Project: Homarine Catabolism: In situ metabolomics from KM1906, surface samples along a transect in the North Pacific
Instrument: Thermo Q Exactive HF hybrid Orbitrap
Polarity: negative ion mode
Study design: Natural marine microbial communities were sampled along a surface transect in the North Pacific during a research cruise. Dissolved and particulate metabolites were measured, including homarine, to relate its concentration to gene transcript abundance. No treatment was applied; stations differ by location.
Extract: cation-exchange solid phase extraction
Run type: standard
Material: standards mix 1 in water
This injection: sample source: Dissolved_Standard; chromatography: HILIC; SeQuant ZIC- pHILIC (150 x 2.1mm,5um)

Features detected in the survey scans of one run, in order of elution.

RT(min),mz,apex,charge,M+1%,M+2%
12.69,61.115,2.2e5,-,-,-
12.69,163.062,1.9e5,-,-,-
12.69,136.051,1.9e5,-,-,-
12.69,124.050,1.8e5,-,-,-
12.69,66.009,1.6e5,-,-,-
12.69,82.029,1.5e5,-,-,-
12.69,95.024,1.5e5,-,-,-
12.69,81.045,1.5e5,-,-,-
12.69,150.066,1.5e5,-,-,-
12.69,111.055,1.3e5,-,-,-
12.69,133.051,1.0e5,-,-,-
12.69,168.990,9.8e4,-,-,-
12.69,149.046,9.5e4,-,-,-
12.69,97.040,7.2e4,-,-,-
12.69,137.035,6.8e4,-,-,-
12.69,78.966,6.7e4,-,-,-
12.69,112.998,6.2e4,-,-,-
12.70,212.235,2.5e5,-,-,-
12.70,211.277,1.5e5,-,-,-
12.70,135.035,8.8e4,-,-,-
12.70,112.985,5.7e4,-,-,-
12.72,209.024,9.1e4,-,-,-
12.72,90.009,6.5e4,-,-,-
12.75,148.051,2.1e5,-,-,-
12.75,131.035,1.5e5,-,-,-
12.75,105.045,1.4e5,-,-,-
12.75,171.067,1.3e5,-,-,-
12.75,86.024,1.1e5,-,-,-
12.75,147.067,1.0e5,-,-,-
12.75,107.043,8.9e4,-,-,-
12.75,318.980,7.0e4,-,-,-
12.75,121.040,5.4e4,-,-,-
12.76,121.051,1.2e5,-,-,-
12.78,212.133,1.3e5,-,-,-
12.78,312.953,7.6e4,-,-,-
12.78,157.011,7.0e4,-,-,-
12.79,146.097,7.0e4,-,-,-
12.81,206.989,2.7e5,-,-,-
12.81,272.961,1.2e5,-,-,-
12.81,227.030,9.3e4,-,-,-
12.82,140.965,7.4e4,-,-,-
12.84,94.991,7.3e4,-,-,-
12.85,61.002,1.9e5,-,-,-
12.85,283.630,7.2e4,-,-,-
12.85,88.003,6.7e4,-,-,-
12.87,74.993,9.2e4,-,-,-
12.87,227.028,9.0e4,-,-,-
12.87,138.019,6.9e4,-,-,-
12.88,184.967,9.3e4,-,-,-
12.88,198.954,5.9e4,-,-,-
12.88,246.930,5.6e4,-,-,-
12.88,111.019,3.8e4,-,-,-
12.90,233.924,1.0e5,-,-,-
12.90,171.139,7.3e4,-,-,-
12.91,131.036,2.5e5,-,-,-
12.91,122.035,2.5e5,-,-,-
12.91,130.040,2.1e5,-,-,-
12.91,171.067,2.1e5,-,-,-
12.91,134.035,2.1e5,-,-,-
12.91,134.972,2.0e5,-,-,-
12.91,118.040,1.9e5,-,-,-
12.91,120.056,1.9e5,-,-,-
12.91,163.062,1.7e5,-,-,-
12.91,157.051,1.6e5,-,-,-
12.91,189.078,1.5e5,-,-,-
12.91,159.067,1.5e5,-,-,-
12.91,150.067,9.0e4,-,-,-
12.91,107.024,8.6e4,-,-,-
12.91,116.024,8.4e4,-,-,-
12.91,95.024,7.4e4,-,-,-
12.91,177.078,6.7e4,-,-,-
12.93,294.904,1.3e5,-,-,-
12.93,227.058,9.0e4,-,-,-
12.95,122.967,2.7e5,-,-,-
12.95,212.240,1.5e5,-,-,-
12.95,300.904,9.6e4,-,-,-
12.95,235.122,9.5e4,-,-,-
12.95,334.897,6.8e4,-,-,-
12.95,176.929,5.6e4,-,-,-
12.95,123.981,4.0e4,-,-,-
12.96,222.915,2.5e5,-,-,-
12.96,82.029,1.7e5,-,-,-
12.96,262.908,1.6e5,-,-,-
12.96,227.030,1.0e5,-,-,-
12.96,180.958,9.3e4,-,-,-
12.96,276.932,7.0e4,-,-,-
12.98,144.975,1.8e5,-,-,-
12.98,234.932,1.6e5,-,-,-
12.98,328.879,8.6e4,-,-,-
12.98,99.019,5.9e4,-,-,-
12.99,406.903,7.7e4,-,-,-
12.99,244.059,5.7e4,-,-,-
13.01,156.943,2.6e5,-,-,-
13.01,156.954,1.8e5,-,-,-
13.01,234.922,8.2e4,-,-,-
13.01,150.937,7.3e4,-,-,-
13.01,322.886,6.1e4,-,-,-
13.02,166.957,1.9e5,-,-,-
13.02,244.906,5.5e4,-,-,-
13.04,204.913,9.6e4,-,-,-
13.04,216.921,8.8e4,-,-,-
13.04,358.881,8.2e4,-,-,-
13.04,103.003,4.5e4,-,-,-
13.07,398.874,6.5e4,-,-,-
13.07,198.954,6.1e4,-,-,-
13.08,140.977,5.5e4,-,-,-
13.10,68.013,2.9e5,-,-,-
13.10,92.024,2.6e5,-,-,-
13.10,163.062,1.9e5,-,-,-
13.10,61.002,1.7e5,-,-,-
13.10,110.035,1.6e5,-,-,-
13.10,82.040,1.6e5,-,-,-
13.10,95.024,1.4e5,-,-,-
13.10,124.050,1.1e5,-,-,-
13.13,227.025,1.1e5,-,-,-
13.13,168.006,7.4e4,-,-,-
13.15,134.035,2.2e5,-,-,-
13.15,136.051,1.9e5,-,-,-
13.15,121.051,1.5e5,-,-,-
13.15,86.024,1.2e5,-,-,-
13.15,175.062,9.3e4,-,-,-
13.15,186.078,9.2e4,-,-,-
13.15,61.036,8.6e4,-,-,-
13.15,162.067,8.2e4,-,-,-
13.15,146.097,7.8e4,-,-,-
13.15,96.008,6.2e4,-,-,-
13.15,125.035,5.7e4,-,-,-
13.17,236.988,1.8e5,-,-,-
13.17,154.996,1.2e5,-,-,-
13.17,194.988,1.0e5,-,-,-
13.17,61.037,7.1e4,-,-,-
13.18,89.023,2.8e5,-,-,-
13.18,72.992,1.0e5,-,-,-
13.20,337.001,8.1e4,-,-,-
13.23,264.979,7.2e4,-,-,-
13.24,91.021,3.0e5,-,-,-
13.26,105.045,1.4e5,-,-,-
13.26,118.040,1.2e5,-,-,-
13.26,131.035,1.2e5,-,-,-
13.26,281.005,7.7e4,-,-,-
13.26,87.008,4.8e4,-,-,-
13.28,174.947,7.5e4,-,-,-
13.28,63.961,6.4e4,-,-,-
13.29,61.001,2.5e5,-,-,-
13.29,212.954,2.1e5,-,-,-
13.29,74.024,7.9e4,-,-,-
13.29,246.968,6.3e4,-,-,-
13.29,90.009,6.1e4,-,-,-
13.31,168.990,3.0e5,-,-,-
13.31,190.972,2.3e5,-,-,-
13.32,250.940,8.1e4,-,-,-
13.32,215.083,7.4e4,-,-,-
13.32,96.008,5.1e4,-,-,-
13.34,159.067,9.1e4,-,-,-
13.34,138.066,7.1e4,-,-,-
13.36,77.969,6.5e4,-,-,-
13.36,138.019,6.2e4,-,-,-
13.36,124.068,4.8e4,-,-,-
13.39,252.948,8.4e4,-,-,-
13.39,196.929,6.0e4,-,-,-
13.39,146.097,5.7e4,-,-,-
13.39,398.874,5.1e4,-,-,-
13.40,198.968,7.6e4,-,-,-
13.40,244.906,4.1e4,-,-,-
13.42,148.051,2.0e5,-,-,-
13.42,171.067,1.3e5,-,-,-
13.42,122.035,1.2e5,-,-,-
13.42,157.051,6.0e4,-,-,-
13.43,89.023,7.3e4,-,-,-
13.43,146.024,6.9e4,-,-,-
13.45,130.040,1.2e5,-,-,-
13.45,133.051,1.0e5,-,-,-
13.45,78.966,7.1e4,-,-,-
13.45,186.078,5.1e4,-,-,-
13.47,216.921,6.8e4,-,-,-
13.50,180.958,8.5e4,-,-,-
13.50,300.905,7.9e4,-,-,-
13.50,177.078,6.4e4,-,-,-
13.50,322.887,6.0e4,-,-,-
13.50,88.003,5.1e4,-,-,-
13.51,292.892,8.7e4,-,-,-
13.51,246.930,5.7e4,-,-,-
13.53,212.133,1.2e5,-,-,-
13.55,122.967,2.3e5,-,-,-
13.55,312.901,4.4e4,-,-,-
13.58,294.904,1.1e5,-,-,-
13.59,171.139,8.7e4,-,-,-
13.59,358.881,8.1e4,-,-,-
13.59,85.028,7.6e4,-,-,-
13.61,212.240,1.1e5,-,-,-
13.61,140.965,5.6e4,-,-,-
13.61,176.929,4.9e4,-,-,-
13.63,117.928,6.7e4,-,-,-
13.64,328.879,6.3e4,-,-,-
13.64,196.935,4.8e4,-,-,-
13.66,333.080,2.2e5,-,-,-
13.66,212.235,2.0e5,-,-,-
13.66,271.105,9.4e4,-,-,-
13.66,90.009,5.6e4,-,-,-
13.67,373.072,1.2e5,-,-,-
